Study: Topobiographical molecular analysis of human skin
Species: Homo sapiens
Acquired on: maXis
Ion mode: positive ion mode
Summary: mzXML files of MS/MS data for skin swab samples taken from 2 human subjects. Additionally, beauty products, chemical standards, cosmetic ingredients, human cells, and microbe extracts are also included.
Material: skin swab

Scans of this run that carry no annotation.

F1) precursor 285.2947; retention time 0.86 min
       m/z  intensità
=====================
   103.073        999
   159.137        813
   243.230        789
   195.172        673
   153.128        650
   111.082        604
    90.044        557
   109.070        557
   173.155        557
   211.223        557
   117.090        534
   125.132        534
   155.065        534
   248.257        534
   140.133        511
   189.130        511
    97.066        488
   145.121        488
   205.195        488
   167.144        464
   250.072        464
    93.069        441
   109.102        441
   115.077        441
   136.121        441
   152.057        441
   219.193        441
   234.210        441
   239.008        441
   247.236        418
   265.260        395
   229.215        372
   111.118        348
   201.188        348
   131.107        325

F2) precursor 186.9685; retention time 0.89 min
       m/z  intensità
=====================
   146.060        999
   143.073        466
   144.081        379
   118.064        359
   115.055        302
   117.057        174
   142.064        169
   145.063        164
   117.981        159
   153.059        133
   116.061        128
    98.050        123
   160.076        118
    91.053        113
   146.957        113
   125.110        108
   147.064        108
   152.035        108
   171.058        108
   141.958        102
   143.931        102
   161.076         97
   170.064         77

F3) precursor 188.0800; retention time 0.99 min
       m/z  intensità
=====================
   146.059        999
   144.079        297
   118.064        280
   147.062        249
   115.053        229
   170.061        198
   117.057        161
   118.943        122
   105.962         79
   138.985         76
   167.050         76
    91.052         74
   132.101         71
   145.930         68
   114.098         65
   141.057         65
    90.046         62
   114.971         62
   145.953         62
   116.056         59
   130.049         59
   172.065         59
   185.985         59
   102.051         57
   123.075         57
   128.052         57
   163.940         57
   171.065         57
   139.038         54
   142.065         54
   143.068         54
   146.961         54
   160.076         54
   169.014         54
   105.936         51
   119.065         51

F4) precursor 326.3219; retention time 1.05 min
       m/z  intensità
=====================
   285.278        999
   267.270        239
   286.281        174
   303.289        152
   304.295         80
   187.166         70
   103.075         68
   246.894         61
   137.135         59
   181.158         56
   174.154         52
   229.222         52
   154.953         49
   113.133         47
   149.134         47
   249.257         47
   291.201         47
   293.982         47
   159.146         45
   166.172         45
   195.176         45
   210.065         45
   266.029         45
   282.149         45
   287.285         45
   205.201         42
    95.086         40
   268.272         38
   265.244         35

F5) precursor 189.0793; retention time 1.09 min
       m/z  intensità
=====================
   146.059        999
   118.064        983
   143.072        552
   115.054        456
   170.060        424
   142.066        296
   163.940        248
   181.956        232
   119.069        208
   118.121        200
   148.969        184
   163.968        184
    94.065        176
   117.937        168
   144.043        168
   145.088        168
   147.065        168
   169.117        168
   145.931        160
   171.067        152
   117.069        144
   139.981        120
   144.083        120
   155.059        120

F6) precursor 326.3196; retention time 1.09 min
       m/z  intensità
=====================
   285.279        999
   286.281        400
   303.285        320
   267.269        211
   304.293        164
   123.113        145
   268.275        134
   137.136        109
    97.098         94
   110.076         91
   159.129         87
   156.044         80
   181.166         80
   209.195         80
    95.084         76
    99.080         76
   213.924         76
   243.240         76
   116.073         73
   205.190         73
   215.197         73
   191.181         69
   237.219         69
   287.294         65
   249.256         62
   265.260         58
   288.273         51
   127.148         47

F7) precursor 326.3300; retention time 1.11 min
       m/z  intensità
=====================
   285.277        999
   286.282        289
   303.288        246
   304.292         91
   267.266         88
   223.247         85
   139.111         82
    95.087         79
   111.116         70
   150.136         70
   193.953         70
   109.114         67
   196.989         67
   310.132         67
   120.095         64
    97.099         61
   109.099         61
   151.151         61
   211.208         61
   213.128         61
   268.269         61
   283.256         58
   117.089         55
   191.183         52
   287.083         42

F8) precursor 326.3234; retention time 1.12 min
       m/z  intensità
=====================
   285.279        999
   286.280        318
   267.266        158
   103.073        110
   303.289        102
   109.101         82
    95.085         80
   159.139         74
   223.213         74
    99.080         58
   111.115         50
   268.270         50
   145.122         48
   177.162         48
   227.881         48
   233.212         48
   247.236         48
    97.097         45
   286.090         45
   151.148         43
   209.196         43
   243.232         43
   281.095         43
   283.266         43
   110.105         41
   126.978         41
   291.007         41
   149.131         35
   215.199         35
   229.216         35
   265.252         30
   123.117         28

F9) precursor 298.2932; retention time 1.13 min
       m/z  intensità
=====================
   257.247        999
   258.247        198
   275.258        143
   239.234        132
   101.057         84
   117.095         73
   121.104         73
   149.129         73
   166.088         73
   183.152         73
   217.029         73
   220.216         73
    97.105         70
   109.097         70
   123.119         70
   154.133         70
   177.166         70
   219.989         70
   201.194         62
   215.199         62

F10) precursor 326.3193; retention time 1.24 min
       m/z  intensità
=====================
   285.278        999
   286.284        309
   303.287        242
    95.086         99
   123.117         99
   267.275         77
   103.077         74
   167.180         69
   213.924         64
   287.282         64
   110.105         62
   285.351         62
   317.311         62
   205.198         59
   125.130         57
   111.077         54
   137.134         54
   151.146         54
   223.206         54
   248.242         54
   249.261         54
   167.966         52
   169.040         52
   230.240         52
   284.277         52
   131.104         49
   167.140         49
   290.217         49
   268.056         47
   141.163         45
   229.218         32
   304.283         32

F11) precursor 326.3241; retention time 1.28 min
       m/z  intensità
=====================
   285.278        999
   286.281        366
   303.289        318
   267.270        180
   268.272        116
   249.255         93
   304.297         90
    95.087         87
   283.262         84
   115.075         80
    96.085         77
   155.102         77
   216.204         77
   157.126         74
   163.144         74
   303.254         74
   103.077         67
   129.086         67
   113.131         64
   188.174         64
   155.176         61
   197.229         61
   247.238         61
   287.286         61
   324.148         61

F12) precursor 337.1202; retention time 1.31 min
       m/z  intensità
=====================
   205.098        999
   183.098        589
   335.184        426
   153.068        393
   103.051        377
   257.252        377
   120.087        344
   222.101        344
   182.077        328
   215.083        311
   227.081        311
   315.049        311
   188.069        262
   146.057        229

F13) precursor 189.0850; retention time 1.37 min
       m/z  intensità
=====================
   146.060        999
   143.073        288
   118.066        280
   115.055        277
   170.062        180
   144.080        166
   147.060        141
   117.059        133
   142.063         83
   173.083         80
   167.083         69
   149.980         66
   116.058         64
   176.117         64
   164.113         55
   171.064         55
   101.982         53
   137.980         53
   146.001         53
   148.062         53
   163.939         53
   165.121         53
   169.971         53
    91.052         50
   160.073         47
   167.971         39

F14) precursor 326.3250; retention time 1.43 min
       m/z  intensità
=====================
   285.278        999
   267.268        353
   286.282        336
   303.291        272
   113.102         88
   209.190         85
   111.085         82
   111.115         78
   165.162         78
   155.107         75
   243.231         75
   107.084         71
   131.100         71
   142.064         71
   234.209         71
   249.256         71
   270.867         71
   287.286         71
   125.099         68
   145.114         68
   151.141         68
   215.198         68
   219.202         68
   247.237         68
   113.131         65
   189.130         65
   244.140         65
   308.090         65
   117.095         61
   123.118         58
   265.255         58
   304.295         51

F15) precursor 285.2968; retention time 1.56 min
       m/z  intensità
=====================
   103.076        999
   117.090        999
   215.201        999
   123.118        754
   187.166        754
   135.116        736
   153.125        718
   143.104        701
   167.142        683
   223.207        596
   265.248        596
   201.179        578
   241.099        543
   115.076        508
   247.252        491
   111.117        421
   121.102        421
   139.153        421
   233.206        421
   159.138        403
   166.165        385
   192.171        385
   116.068        368
   131.109        368
   181.156        368
   183.981        368
   229.123        368
   230.222        368
   237.216        368
   105.077        351
   107.082        351
   113.093        351
   129.088        351
   139.109        351
   242.073        351
   243.228        351

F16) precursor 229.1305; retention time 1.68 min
       m/z  intensità
=====================
   183.112        999
   118.087        250
   116.071        224
   184.116        170
   145.929        144
   177.090         93
   149.061         85
   193.173         69
   159.136         64
   119.089         61
   131.109         61
   167.071         61
   181.957         61
   186.960         61
   195.068         61
   196.127         61
   123.037         59
   155.118         59
   204.979         59
   141.955         56
   143.995         56
   191.175         56
   213.116         56
   109.066         53
   163.937         53
   185.113         53
   188.084         53
   113.962         51
   133.101         51
   177.037         51
   210.186         51
   211.104         51
   213.067         51
   225.158         51
   105.031         48
   128.938         48

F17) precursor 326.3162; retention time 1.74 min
       m/z  intensità
=====================
   285.277        999
   303.287        471
   286.280        355
   267.266        299
   123.116        112
   182.988        101
   150.136         97
   289.172         94
   135.107         90
   303.324         90
    97.101         86
   183.211         86
   293.178         86
   299.214         86
   137.132         82
   284.267         82
   109.101         79
   111.123         79
   157.116         79
   174.160         79
   178.051         79
   195.173         79
    99.120         75
   155.181         75
   302.307         75
   304.296         75
   103.077         71
   191.175         71
   235.105         71
   249.258         71
   251.079         71
   265.255         71
   280.059         71
   248.239         60
   153.164         52

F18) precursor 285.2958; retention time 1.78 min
       m/z  intensità
=====================
   265.247        999
   227.201        974
   125.099        699
   283.267        624
   135.116        599
   247.246        574
   262.057        574
   145.121        549
   197.044        549
   101.059        525
   113.098        525
   115.079        525
   144.956        500
   191.205        500
   215.193        500
   243.234        500
    95.084        474
   103.073        474
   117.089        474
   205.036        474
   223.206        474
   229.114        474
   246.117        474
   283.156        449
   177.166        399
   167.144        375

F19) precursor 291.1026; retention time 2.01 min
       m/z  intensità
=====================
   139.039        999
   123.043        382
   140.044        214
   165.054        214
   207.065        185
   147.044        151
   169.050        127
   124.048        108
   205.084         91
   151.039         84
   249.076         84
   115.052         79
   166.054         79
   274.076         77
   216.046         67
   273.078         65
   119.053         60
   181.067         60
   105.065         58
   172.096         58
   255.071         53
   155.043         50
   164.034         50
   193.140         50
   197.162         50
   225.090         50
   248.967         50
   252.963         50
   123.117         48
   171.101         48
   239.045         48
   169.091         46
   178.062         46
   179.067         46
   251.073         46
   253.090         43

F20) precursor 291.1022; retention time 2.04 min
       m/z  intensità
=====================
   139.039        999
   123.043        514
   207.065        240
   147.043        219
   165.056        196
   119.047         80
   166.058         75
   208.079         66
   228.747         66
   199.087         61
   105.067         59
    91.053         57
   103.051         54
   189.122         52
   266.169         52
   281.259         52
   286.138         52
   289.140         52
   115.056         49
   130.062         49
   171.041         49
   132.083         47
   179.069         47
   233.064         47
   111.044         45
   140.044         45
   153.059         45
   161.066         45
   163.033         45
   196.916         45
   206.094         45
   220.042         45
   228.119         45
   263.055         45
   229.116         42
   273.073         38

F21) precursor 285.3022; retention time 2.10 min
       m/z  intensità
=====================
   283.175        999
   283.151        627
   177.112        355
   265.253        289
   171.097        256
   132.108        198
   187.166        198
   200.183        198
   120.076        190
   182.150        190
   240.177        190
   269.145        190
   242.070        182
   267.162        182
   113.061        173
   129.093        173
   143.119        173
   249.833        173
   111.117        165
   117.088        165
   133.086        165
   207.102        165
   222.067        165
   103.076        157
   127.153        157
   187.139        157
   204.103        157
   267.123        157
   233.208        149
   266.249        140

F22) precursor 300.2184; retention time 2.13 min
       m/z  intensità
=====================
   137.061        999
   283.176        791
   257.247        705
   133.086        512
   284.177        240
   239.238        193
   276.260        161
   239.153        158
   149.118        118
   177.111        118
   258.250        118
   281.142        115
   135.102        100
   103.082         97
   201.135         97
   173.094         93
   134.092         90
   143.052         90
   209.130         86
   157.133         82
   131.107         79
   185.124         79
   181.059         75
   275.260         75
   108.082         72
   143.107         72
   172.992         72
   208.096         72
   225.118         72
   121.963         68
   149.061         68
   189.166         68
   208.946         68
   215.209         68
   223.105         68
   260.263         68

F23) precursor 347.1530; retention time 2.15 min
       m/z  intensità
=====================
   185.081        999
   153.056        254
   125.060        247
   139.038        203
    95.012        142
   154.062        142
   186.086        122
   183.066        115
   126.064        108
   193.049         95
   135.010         85
   165.050         78
   217.038         78
   332.190         78
   114.981         75
   147.040         75
   161.061         75
   241.136         75
   111.044         71
   122.034         71
   202.043         71
   245.026         71
    94.040         68
   110.038         68
   181.011         68
   184.070         68
   234.051         68
   328.087         68
   141.050         64
   142.952         64
   201.022         64
   225.102         64
   228.134         64
   127.040         54
   170.055         54
   317.109         51

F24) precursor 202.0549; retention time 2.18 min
       m/z  intensità
=====================
   175.031        999
   131.061        725
   109.029        465
   104.050        452
   174.966        369
   134.007        301
   140.106        287
   143.058        287
   179.085        287
   151.053        274
   158.077        274
   164.083        274
   185.048        274
   121.961        260
   156.144        260
   157.139        246
   176.033        233

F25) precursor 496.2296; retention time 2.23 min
       m/z  intensità
=====================
   185.081        999
   153.055        225
   186.083        225
   281.097        209
   347.133        209
   227.089        190
   282.098        142
   197.080        139
   494.153        126
   115.037        117
   154.064        117
   251.094        117
   210.081        111
   311.113        111
   133.048        107
   125.059        104
   155.072         98
   317.122         98
   458.014         92
   285.083         89
   494.223         85
   233.046         82
   349.161         79
   369.189         79
   215.019         76
   423.183         76
   171.100         73
   194.057         73
   304.149         73
    97.031         70
   313.668         70
   337.105         70
   401.920         70
   145.042         66
   151.112         66
   207.114         66

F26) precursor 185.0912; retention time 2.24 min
       m/z  intensità
=====================
   153.054        999
   154.062        733
   125.060        402
   170.055        321
   123.080        291
   151.074        281
    95.012        201
   139.042        201
   155.065        181
   152.064        136
   110.036        130
   145.932        130
   155.104        130
   163.129        130
   163.939        125
   126.061        110
   127.041        110
   128.946        110
   141.092        110
   109.031        105
   112.020        105
   165.052        105
   171.063        105
   179.956        100
    94.042         95
   126.969         95
   172.059         95
    97.968         90
   169.052         90
   183.101         65

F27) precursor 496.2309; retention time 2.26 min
       m/z  intensità
=====================
   185.080        999
   153.054        311
   281.102        255
   209.081        216
   227.092        204
   186.081        170
   125.058        158
   154.062        151
   317.122        126
   197.082        100
   133.050         95
   311.110         95
   251.091         78
   228.095         73
   142.067         70
   493.264         70
   455.889         66
   110.034         63
   222.995         63
   456.976         63
   137.057         61
   159.111         61
   170.056         61
   299.110         61
   494.191         61
   129.104         58
   178.062         58
   111.039         56
   252.096         56
   265.119         56
   396.168         56
   494.576         56
   148.877         53
   210.083         53
   252.167         53
   321.034         53

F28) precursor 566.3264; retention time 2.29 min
       m/z  intensità
=====================
   251.127        999
   385.171        414
   337.107        390
   167.067        345
   187.116        333
   120.087        299
   121.065        299
   205.107        299
   247.085        287
   563.297        287
   249.076        276
   558.282        276
   357.100        264
   248.098        253
   279.178        241
   292.063        241
   311.123        241
   481.100        241
   107.047        230
   112.087        230
   246.126        230
   267.120        230
   281.032        230
   305.166        230
   307.020        230
   403.229        230
   124.111        218
   201.119        218
   277.000        218
   365.134        218
   460.216        218
   278.154        207
   321.150        207
   217.089        172
   284.150        172
   563.132        161

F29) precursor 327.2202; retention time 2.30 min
       m/z  intensità
=====================
   133.086        999
   285.279        607
   177.112        184
   286.282        174
   303.290        138
   136.077        113
   221.137        111
   283.174         96
   178.112         66
   107.050         64
    89.060         61
   137.132         56
   116.069         55
   287.290         53
   135.114         52
   167.076         52
   197.128         49
   239.147         47
   149.061         44
   173.135         42
   214.032         42
   267.266         42
    97.102         39
   103.076         39
   166.087         39
   266.179         39
   310.153         39
   317.113         39
   150.131         38
   168.095         38
   203.156         38
   204.132         38
   265.175         38
   123.114         36
   139.111         36
   153.162         36

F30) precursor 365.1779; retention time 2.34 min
       m/z  intensità
=====================
   363.166        999
   103.055        874
   321.030        675
   187.071        599
   205.096        599
   171.112        574
   203.051        574
   295.163        574
   211.072        550
   347.076        550
    91.056        525
   143.109        525
   221.099        525
   240.097        525
   285.153        525
   129.099        500
   141.092        500
   156.972        500
   183.058        500
   191.062        500
   209.118        500
   303.089        500
   315.162        500
   169.138        475
   175.124        475
   217.132        475
   267.266        475
   317.099        475
   333.133        475

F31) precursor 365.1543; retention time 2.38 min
       m/z  intensità
=====================
    93.044        999
   121.041        932
   139.048        932
   107.049        599
   363.167        599
   113.066        510
   130.064        510
   155.099        510
   253.137        510
   342.922        510
   120.085        488
   171.114        466
   207.117        466
   293.138        466
   315.858        466
   123.055        444
   227.099        444
   271.056        444
   305.020        444
   324.162        444
   110.073        422
   303.003        422
   326.109        422
   304.156        333

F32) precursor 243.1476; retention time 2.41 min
       m/z  intensità
=====================
   197.129        999
   132.101        915
   241.141        637
   198.129        205
   123.082        144
   133.105        127
   209.116        107
   129.065        104
   151.112         97
   216.075         87
   211.098         84
   141.065         80
   207.099         77
   231.062         77
    95.047         74
    97.029         74
   125.097         74
   165.021         74
   179.000         74
   216.140         74
   175.119         70
   193.126         70
   207.137         70
   163.073         67
   189.075         67
   131.081         64
   171.059         64
   183.176         64
   205.118         64
   211.128         64
   135.078         57
   179.106         54
   225.126         54

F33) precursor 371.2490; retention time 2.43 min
       m/z  intensità
=====================
   133.086        999
   177.111        866
   327.203        265
   175.099        150
   131.070        136
   133.108        126
   221.140        126
   369.179        119
   134.089        115
   265.171        115
   283.177        112
    90.061         84
   253.137         84
   193.190         80
   230.150         80
   116.068         77
   157.134         77
   223.149         77
   290.113         77
   123.081         73
   199.104         73
   224.146         73
   284.167         73
   227.177         70
    89.058         66
   121.100         66
   166.083         66
   179.122         66
   189.128         66
   220.166         66
   222.138         66
   264.181         66
   369.120         66
   369.716         66
   135.099         63
   213.092         63

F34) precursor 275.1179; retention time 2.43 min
       m/z  intensità
=====================
   202.087        999
   159.091        315
   184.074        263
   129.071        186
   156.080        152
   258.075        150
   203.090        137
   154.065        129
   130.066        126
   128.060        101
   229.095         93
   183.089         90
   188.067         85
   118.063         80
   122.038         70
   102.023         65
   140.149         65
   107.047         62
   174.100         62
   260.093         62
   240.070         59
   101.057         57
   115.054         54
   167.067         54
   222.123         54
   116.053         52
   185.079         52
   185.101         52
   204.086         52
   219.058         52
   229.069         52
   230.081         52
   230.153         52
   257.253         52
   121.102         49
   142.083         49

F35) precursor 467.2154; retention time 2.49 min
       m/z  intensità
=====================
   158.102        999
   171.041        925
   305.200        888
   141.045        814
   138.055        777
   254.128        777
   279.115        740
   283.127        740
   337.082        740
   465.254        740
   109.060        703
   246.154        703
   281.132        703
   392.138        703
   448.524        703
   465.197        592

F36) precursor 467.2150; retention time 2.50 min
       m/z  intensità
=====================
   388.744        999
   453.942        905
   413.982        843
   133.060        781
   148.089        781
   188.073        781
   342.892        781
   252.094        749
   283.151        749
   204.100        718
   252.290        718
   464.722        718
   169.050        687
   269.148        687
   281.140        687
   193.082        655
   284.152        655
   280.172        624
   115.096        593
   155.068        593
   311.078        593
   327.086        593
   151.036        531
   464.175        500
   451.153        437

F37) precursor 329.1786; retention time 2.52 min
       m/z  intensità
=====================
   107.049        999
   149.096        571
   149.059        420
   173.057        335
   286.281        310
   233.079        291
   145.063        277
   131.048        269
   215.106        247
   144.055        225
   233.114        195
   197.095        162
   203.069        129
   185.097        125
   108.054        114
   115.053        114
   174.055        103
   234.121        100
   191.106         96
   159.076         92
   213.085         92
   197.058         88
   198.062         88
   327.144         88
   263.900         85
   327.104         85
   119.011         81
   143.104         81
   163.053         81
   163.071         81
   172.101         81
   216.108         81
   285.269         81
   145.097         77
   171.049         77
   189.089         77

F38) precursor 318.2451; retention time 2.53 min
       m/z  intensità
=====================
   199.130        999
   157.139        234
   150.068        205
   149.061        200
   205.098        177
   158.142        154
   265.137        148
   132.099        137
   163.055        137
   184.054        131
   172.057        120
   271.119        120
   277.113        120
   118.076        114
   183.152        114
   189.078        114
   200.137        114
   233.067        114
   299.156        114
   120.082        108
   129.136        108
   153.088        108
   188.076        108
   225.114        108
   227.078        108
   266.156        108
   316.282        108

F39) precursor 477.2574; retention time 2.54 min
       m/z  intensità
=====================
   115.038        999
   295.106        870
   133.049        822
   259.094        822
    97.028        757
   107.050        516
   233.120        435
   299.084        435
   189.135        419
   191.113        403
   250.078        403
   314.132        403
   414.670        403
   439.196        403
   474.243        403
   149.095        371
   169.065        355
   210.114        355
   247.091        355
   263.131        355
   293.143        355
   192.111        338
   215.100        338
   227.110        338
   244.125        338
   257.119        338
   311.144        338
   167.984        322
   205.027        322
   281.148        322
   329.164        322
   116.071        306
   163.060        306
   446.266        306
   472.227        306
   150.076        290

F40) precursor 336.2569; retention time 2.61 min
       m/z  intensità
=====================
   217.143        999
   199.132        259
   218.146        206
   311.050        133
   173.109        107
   110.107         91
   239.137         91
   319.285         91
   107.051         88
   150.063         88
   183.122         88
   230.044         88
   317.174         88
   155.105         80
   250.075         80
   318.220         80
   313.039         76
   321.137         76
   103.055         72
   109.105         72
   198.000         72
   234.794         72
   270.101         72
   274.110         72
   292.206         72
   319.219         53
